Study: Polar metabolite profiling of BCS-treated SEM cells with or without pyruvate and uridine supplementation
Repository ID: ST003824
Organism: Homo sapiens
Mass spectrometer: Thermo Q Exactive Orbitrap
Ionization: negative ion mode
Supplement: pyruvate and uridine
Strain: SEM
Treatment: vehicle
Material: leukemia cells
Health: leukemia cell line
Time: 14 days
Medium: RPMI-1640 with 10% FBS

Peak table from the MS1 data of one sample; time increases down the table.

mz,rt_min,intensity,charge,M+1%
409.089,10.21,6.4e4,-,-
443.013,10.22,7.1e5,-,-
504.009,10.22,2.1e5,1,22
323.028,10.22,1.6e5,-,-
635.044,10.22,1.4e5,-,-
72.993,10.22,1.3e5,-,-
505.030,10.22,1.1e5,-,-
235.170,10.22,1.0e5,-,-
166.040,10.22,1.0e5,-,-
366.057,10.22,9.3e4,-,-
381.542,10.22,7.9e4,-,-
301.018,10.22,6.8e4,-,-
481.039,10.24,1.2e5,2,35
191.029,10.24,2.6e5,-,-
147.036,10.24,2.6e5,-,-
820.087,10.24,2.2e5,-,-
461.024,10.24,2.2e5,-,-
152.035,10.24,8.3e4,-,-
163.113,10.24,7.6e4,-,-
189.052,10.24,6.6e4,-,-
302.533,10.26,1.1e6,1,5
628.058,10.27,1.9e5,1,34
368.009,10.27,1.7e5,-,-
129.025,10.27,1.1e5,-,-
425.072,10.27,8.0e4,-,-
253.050,10.27,7.7e4,-,-
395.111,10.27,6.5e4,-,-
303.035,10.29,3.2e5,-,-
395.027,10.29,1.1e5,-,-
202.072,10.29,1.1e5,-,-
378.085,10.29,1.1e5,-,-
144.111,10.29,1.0e5,-,-
93.019,10.29,9.7e4,-,-
366.068,10.29,9.6e4,-,-
100.040,10.29,8.5e4,-,-
313.004,10.29,7.5e4,-,-
424.042,10.31,4.4e5,-,-
341.073,10.32,4.0e5,1,14
257.981,10.32,3.7e5,1,20
392.051,10.32,2.1e5,-,-
